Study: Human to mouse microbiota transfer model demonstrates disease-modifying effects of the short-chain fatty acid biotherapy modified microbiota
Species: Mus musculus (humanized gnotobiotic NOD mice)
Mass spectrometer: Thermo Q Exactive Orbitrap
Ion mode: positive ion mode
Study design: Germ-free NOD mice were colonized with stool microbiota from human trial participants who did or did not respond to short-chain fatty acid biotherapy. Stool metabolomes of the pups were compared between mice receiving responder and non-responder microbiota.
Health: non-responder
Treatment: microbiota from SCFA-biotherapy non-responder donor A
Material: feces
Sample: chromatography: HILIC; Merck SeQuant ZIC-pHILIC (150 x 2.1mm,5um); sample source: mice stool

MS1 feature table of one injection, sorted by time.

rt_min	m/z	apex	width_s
4.98	137.0965	1.6e6	9
4.98	348.1923	1.5e6	5
4.98	360.2381	1.5e6	9
4.98	350.2076	1.5e6	6
4.98	324.1926	1.4e6	8
4.98	213.1491	1.4e6	9
4.98	575.2793	1.3e6	5
4.98	303.2169	1.3e6	5
4.98	425.2401	1.3e6	8
4.98	350.1729	1.2e6	15
4.98	257.1760	1.2e6	19
4.98	394.2286	1.1e6	39
4.98	390.2011	1.1e6	12
4.98	247.1331	1.1e6	21
4.98	349.2001	1.1e6	35
4.98	313.1775	9.7e5	9
4.98	414.2525	9.3e5	7
4.98	241.1550	9.2e5	13
4.99	327.2175	4.2e6	9
4.99	378.2494	3.8e6	7
4.99	556.3001	3.1e6	7
4.99	535.2770	2.5e6	6
4.99	345.2278	2.4e6	9
4.99	336.1932	2.3e6	6
4.99	452.2403	2.3e6	10
4.99	349.2597	2.1e6	7
4.99	300.1814	1.9e6	9
4.99	325.2011	1.9e6	9
4.99	366.2031	1.8e6	13
4.99	285.1821	1.7e6	6
4.99	522.2469	1.7e6	8
4.99	328.2227	1.7e6	8
4.99	410.1638	1.5e6	5
4.99	326.1733	1.4e6	9
4.99	361.2224	1.4e6	11
4.99	373.1988	1.3e6	15
4.99	271.1665	1.3e6	16
4.99	385.2220	1.3e6	12
4.99	512.2686	1.2e6	5
4.99	397.2346	1.2e6	5
4.99	305.1502	1.2e6	43
4.99	493.2669	1.1e6	6
4.99	438.2262	1.1e6	9
4.99	292.2129	1.1e6	8
4.99	283.1540	1.1e6	12
4.99	221.1544	1.0e6	5
4.99	436.2110	1.0e6	7
4.99	281.1753	9.1e5	17
5.01	495.2473	3.1e6	7
5.01	263.1416	2.9e6	10
5.01	219.1386	2.4e6	7
5.01	347.1605	2.3e6	12
5.01	307.1658	2.2e6	10
5.01	479.2511	2.2e6	10
5.01	343.2118	2.1e6	8
5.01	417.2029	2.0e6	24
5.01	245.1389	2.0e6	8
5.01	227.1284	1.9e6	7
5.01	322.1782	1.9e6	15
5.01	289.1782	1.9e6	7
5.01	338.1743	1.8e6	6
5.01	466.2922	1.8e6	6
5.01	468.2544	1.8e6	7
5.01	451.2078	1.7e6	9
5.01	378.1986	1.6e6	39
5.01	456.2128	1.5e6	16
5.01	407.1823	1.5e6	11
5.01	396.2139	1.5e6	16
5.01	409.1975	1.4e6	13
5.01	423.1774	1.4e6	25
5.01	389.1708	1.4e6	13
5.01	444.2127	1.3e6	9
5.01	412.3064	1.3e6	6
5.01	379.1874	1.3e6	19
5.01	267.1595	1.3e6	21
5.01	274.1079	1.3e6	78
5.01	339.1932	1.3e6	13
5.01	237.1490	1.2e6	16
5.01	505.2664	1.2e6	7
5.01	605.3406	1.1e6	6
5.01	275.1860	1.1e6	10
5.01	299.1612	1.1e6	16
5.01	275.1614	1.1e6	11
5.01	434.2288	1.1e6	12
5.01	249.1856	1.1e6	6
5.01	442.1659	1.1e6	7
5.01	344.2283	1.0e6	6
5.01	290.1968	1.0e6	18
5.01	294.1188	9.8e5	6
5.01	273.1700	9.5e5	26
5.01	283.1765	9.4e5	5
5.01	496.2780	8.8e5	19
5.01	361.1988	8.8e5	5
5.01	288.1803	8.7e5	15
5.02	506.2799	3.2e6	25
5.02	395.1814	3.0e6	20
5.02	325.1764	2.3e6	14
5.02	365.1714	2.0e6	10
5.02	380.2646	1.9e6	13
5.02	369.1665	1.7e6	25
5.02	265.1556	1.7e6	15
5.02	359.2285	1.6e6	14
5.02	442.3165	1.5e6	18
5.02	191.0853	1.4e6	32
5.02	509.2614	1.4e6	8
5.02	222.1131	1.4e6	32
5.02	255.1596	1.4e6	14
5.02	450.2243	1.3e6	24
5.02	367.1874	1.3e6	16
5.02	393.1678	1.2e6	12
5.02	465.2339	1.2e6	16
5.02	404.1808	1.1e6	14
5.02	375.1556	1.1e6	70
5.02	405.2650	1.1e6	8
5.02	417.1709	1.0e6	17
5.02	381.1660	1.0e6	22
5.02	533.2620	9.9e5	26
5.02	418.2005	8.8e5	14
5.04	323.1602	2.8e6	63
5.04	358.1988	1.7e6	11
5.04	363.2381	1.7e6	15
5.04	437.1936	1.6e6	18
5.04	244.2018	1.5e6	11
5.04	293.1501	1.4e6	32
5.04	318.2037	1.1e6	10
5.04	488.2046	9.1e5	8
5.05	340.1878	1.3e6	24
5.05	344.1838	1.0e6	14
5.05	450.1764	9.3e5	35
5.07	416.1703	2.1e6	34
5.07	296.1622	1.5e6	18
5.07	333.1446	1.4e6	20
5.07	209.1179	1.4e6	28
5.07	320.1623	1.2e6	25
5.07	335.1253	1.1e6	27
5.07	298.1775	1.1e6	17
5.08	325.1388	2.7e6	15
5.08	408.2133	2.5e6	17
5.08	242.1140	2.5e6	27
5.08	350.1561	1.2e6	24
5.08	245.2268	1.1e6	31
5.08	383.1822	1.1e6	20
5.08	331.1894	9.0e5	20
5.08	343.1875	9.0e5	28
5.10	306.1485	2.2e6	23
5.10	375.3300	1.4e6	14
5.10	482.3265	8.8e5	26
5.10	232.0974	8.7e5	69
5.11	239.1501	4.5e6	34
5.11	256.1760	3.1e6	26
5.11	337.2740	2.9e6	16
5.11	334.1290	1.5e6	84
5.11	396.3110	1.4e6	14
5.11	383.2187	1.3e6	17
5.13	346.1879	1.3e6	13
5.14	269.1504	2.1e6	35
5.14	427.3562	1.0e6	35
5.14	232.1548	8.8e5	49
5.16	363.1553	1.8e6	57
5.16	435.2243	1.7e6	24
5.16	337.1399	1.5e6	59
5.16	395.3001	1.2e6	14
5.16	244.0974	1.1e6	42
5.16	394.1503	1.0e6	32
5.17	448.2202	3.7e6	22
5.17	353.1706	2.4e6	62
5.17	217.1076	1.2e6	44
5.17	433.3322	1.0e6	73
5.17	466.3904	9.1e5	19
5.17	339.2899	8.9e5	10
5.19	269.1750	3.3e6	24
5.19	254.1140	2.2e6	41
5.19	409.1638	1.2e6	46
5.19	247.1545	9.0e5	25
5.20	406.2067	1.1e6	24
5.20	304.1183	8.7e5	20
5.22	210.1130	4.4e6	55
5.22	309.1814	1.5e6	25
5.22	424.2081	1.3e6	32
5.22	408.3116	1.2e6	46
5.22	382.1978	1.1e6	10
5.22	332.1497	9.8e5	47
5.22	420.1670	9.1e5	21
5.22	350.1748	8.8e5	12
5.23	327.1548	2.3e6	41
5.23	293.1140	1.0e6	20
5.23	451.1811	9.4e5	15
5.23	338.1599	8.9e5	25
5.25	291.1341	1.1e6	54
5.25	362.1648	1.0e6	36
5.25	379.1876	1.0e6	5
5.25	316.1552	8.8e5	38
5.25	359.1609	8.6e5	48
5.26	279.1346	2.1e6	79
5.26	309.1586	1.6e6	28
5.26	266.1389	1.5e6	46
5.26	371.1930	1.2e6	17
5.26	393.1666	1.0e6	33
5.28	228.1234	1.6e6	35
5.28	283.1289	1.6e6	38
5.28	261.1453	1.3e6	83
5.28	359.1817	1.1e6	61
5.28	696.3114	8.9e5	14
5.28	346.1294	8.9e5	25
5.30	329.1713	1.5e6	17
5.30	264.1234	1.4e6	75
5.30	229.1820	1.4e6	26
5.30	477.2357	1.2e6	23
5.30	373.1418	1.2e6	5
5.30	378.1741	1.0e6	16
5.30	405.1664	9.4e5	19
5.30	478.2392	9.3e5	31
5.30	276.1231	8.8e5	43
5.30	248.1862	8.7e5	21
5.31	206.0829	1.5e6	49
5.31	362.1239	1.4e6	26
5.31	319.1291	1.1e6	26
5.31	355.1504	9.9e5	15
5.31	268.2275	9.4e5	25
5.31	331.1299	9.3e5	13
5.33	239.1393	4.6e6	43
5.33	256.1183	2.7e6	94
5.33	324.1431	2.3e6	83
5.33	297.1814	2.3e6	62
5.33	348.1455	1.2e6	45
5.33	250.1079	1.1e6	78
5.33	111.0443	1.1e6	83
5.33	306.0975	1.1e6	74
5.33	658.1988	1.0e6	27
5.33	343.1298	1.0e6	70
5.33	180.1024	9.6e5	49
5.33	300.1574	8.6e5	27
5.34	394.1979	1.8e6	29
5.34	308.1499	1.7e6	40
5.34	273.1241	1.5e6	26
5.34	299.1725	1.4e6	25
5.34	198.1131	1.3e6	78
5.34	379.1517	1.1e6	51
5.34	368.1338	9.7e5	25
5.34	307.1442	9.3e5	5
5.34	345.1448	9.2e5	10
5.36	235.1698	4.1e6	65
5.36	376.1411	2.7e6	39
5.36	475.3779	2.0e6	49
5.36	253.1436	1.3e6	31
5.36	251.1395	1.1e6	28
5.36	421.3470	9.7e5	20
5.36	249.1255	8.7e5	35
5.37	253.0711	3.6e6	74
5.37	366.1543	1.3e6	71
5.37	498.3949	8.9e5	6
5.39	350.1237	1.4e6	46
5.39	320.1130	1.3e6	80
5.39	228.1599	1.3e6	14
5.39	287.1610	1.2e6	82
5.39	212.1497	1.2e6	33
5.39	408.1763	1.1e6	14
5.39	269.1137	1.1e6	79
5.39	243.0999	1.0e6	66
5.39	492.4074	9.2e5	36
5.39	299.1256	9.0e5	18
5.40	336.1438	2.0e6	39
5.40	301.1194	9.2e5	62
5.40	516.2999	8.9e5	24
5.42	223.1698	2.5e6	45
5.42	625.4509	1.0e6	28
5.42	413.3786	9.0e5	9
5.43	508.4011	2.6e6	62
5.43	377.2669	2.4e6	34
5.43	364.1390	1.7e6	82
5.43	437.3422	1.2e6	57
5.45	423.3627	3.7e6	55
5.45	471.3476	3.4e6	47
5.46	411.1936	3.2e6	51
5.46	212.1371	1.3e6	68
5.46	307.1440	1.1e6	5
5.46	325.0918	9.1e5	58
5.46	378.1551	8.6e5	13
5.48	121.0650	3.9e6	85
5.48	171.1132	2.6e6	91
5.48	285.1456	1.1e6	39
5.48	298.1642	1.0e6	35
5.49	240.1236	3.4e6	96
5.51	474.3663	1.8e6	55
5.51	335.1253	9.8e5	15
5.51	262.1294	9.2e5	25
5.52	271.1908	2.7e6	48
5.52	317.1714	1.9e6	36
5.52	303.1357	1.5e6	44
5.52	329.1141	1.3e6	37
5.52	443.3804	1.2e6	49
5.54	138.0916	2.1e6	78
5.54	216.1235	1.8e6	78
5.54	133.1015	1.2e6	64
5.54	277.1186	1.2e6	69
5.54	282.1464	8.8e5	44
5.55	459.3823	2.3e6	64
5.55	188.1287	2.1e6	46
5.55	345.1451	9.0e5	32
5.57	258.0799	9.3e5	34
5.58	491.2504	1.3e6	57
5.60	238.0715	3.9e6	52
5.60	282.1330	1.5e6	83
5.60	301.1768	1.2e6	42
5.61	316.1389	1.2e6	94
5.63	246.1704	3.8e6	62
5.63	271.1296	1.4e6	18
5.64	292.1177	2.0e6	79
5.64	488.3746	1.2e6	54
5.64	234.1341	1.1e6	56
5.64	346.1288	9.0e5	11
5.66	237.1239	1.5e6	75
5.67	476.4110	1.1e6	57
5.67	408.1683	9.5e5	11
5.67	369.1787	9.0e5	6
5.71	624.4475	2.1e6	50
5.71	141.1138	1.5e6	93
5.71	370.1489	9.3e5	18
5.72	412.1953	9.8e5	36
5.72	228.0693	8.9e5	54
5.74	424.3661	1.2e6	53
5.75	357.1660	1.0e6	23
5.75	509.4042	9.1e5	45
5.77	222.0766	2.9e6	70
5.77	492.3765	1.7e6	58
5.77	431.2774	1.4e6	17
5.77	367.1505	1.3e6	66
5.77	288.1438	1.1e6	89
5.78	300.2027	8.8e5	13
5.80	453.2351	4.2e6	48
5.80	437.1936	8.9e5	12
5.81	265.1186	1.6e6	66
5.81	364.1871	1.2e6	28
5.83	296.1127	2.1e6	78
5.83	171.0656	8.8e5	23
5.84	258.1341	2.8e6	64
5.84	241.0710	1.9e6	45
5.84	293.1136	1.3e6	46
5.84	378.1555	9.7e5	32
5.84	324.1077	8.7e5	68
5.86	196.0974	2.3e6	69
5.86	339.1551	1.6e6	36
5.86	210.0767	1.5e6	73
5.86	252.0869	1.4e6	100
5.86	295.1290	1.4e6	85
5.86	265.0975	1.3e6	53
5.86	201.0763	1.3e6	52
5.86	283.1084	1.0e6	39
5.87	226.1079	3.3e6	91
5.87	255.0858	3.3e6	76
5.87	289.1110	2.3e6	89
5.87	236.0925	2.0e6	90
5.87	224.0922	1.9e6	71
5.87	260.1134	1.4e6	88
5.87	308.1125	1.4e6	64
5.87	401.1428	1.4e6	29
5.87	256.1300	1.2e6	81
5.87	307.1291	1.1e6	94
5.87	166.0867	1.1e6	47
5.87	355.1503	9.6e5	50
5.87	381.1652	9.3e5	20
5.89	280.1175	2.0e6	83
5.89	309.1438	1.6e6	68
5.89	325.1548	1.4e6	52
5.89	312.1439	1.3e6	56
5.89	190.0716	1.3e6	26
5.89	361.1400	1.1e6	42
5.90	278.1018	1.7e6	37
5.90	241.1181	1.6e6	68
5.90	314.1231	1.4e6	59
5.90	326.1591	1.4e6	51
5.90	226.1189	1.3e6	36
5.90	204.1236	1.3e6	63
5.90	239.1030	1.2e6	45
5.90	302.1235	1.2e6	43
5.90	152.0710	1.1e6	56
5.92	184.0973	1.7e6	64
5.92	326.1234	1.4e6	46
5.93	203.1394	2.6e6	68
5.93	294.1330	1.7e6	78
5.93	263.1029	1.5e6	64
5.93	224.1286	1.4e6	90
5.93	252.1233	1.3e6	90
5.93	283.1660	1.1e6	75
5.95	262.1653	2.5e6	44
5.95	284.1259	2.1e6	56
5.95	332.1134	8.8e5	76
5.96	184.0610	3.6e6	36
5.96	282.0967	1.3e6	87
5.96	238.1288	9.0e5	17
5.98	213.0988	1.2e6	79
5.98	317.1144	9.3e5	59
5.99	186.0766	2.8e6	60
5.99	224.1035	2.3e6	71
5.99	238.1079	1.8e6	93
5.99	298.1282	1.5e6	75
5.99	270.1338	1.4e6	89
5.99	354.1542	1.2e6	42
5.99	208.0974	1.1e6	80
5.99	330.1544	9.5e5	29
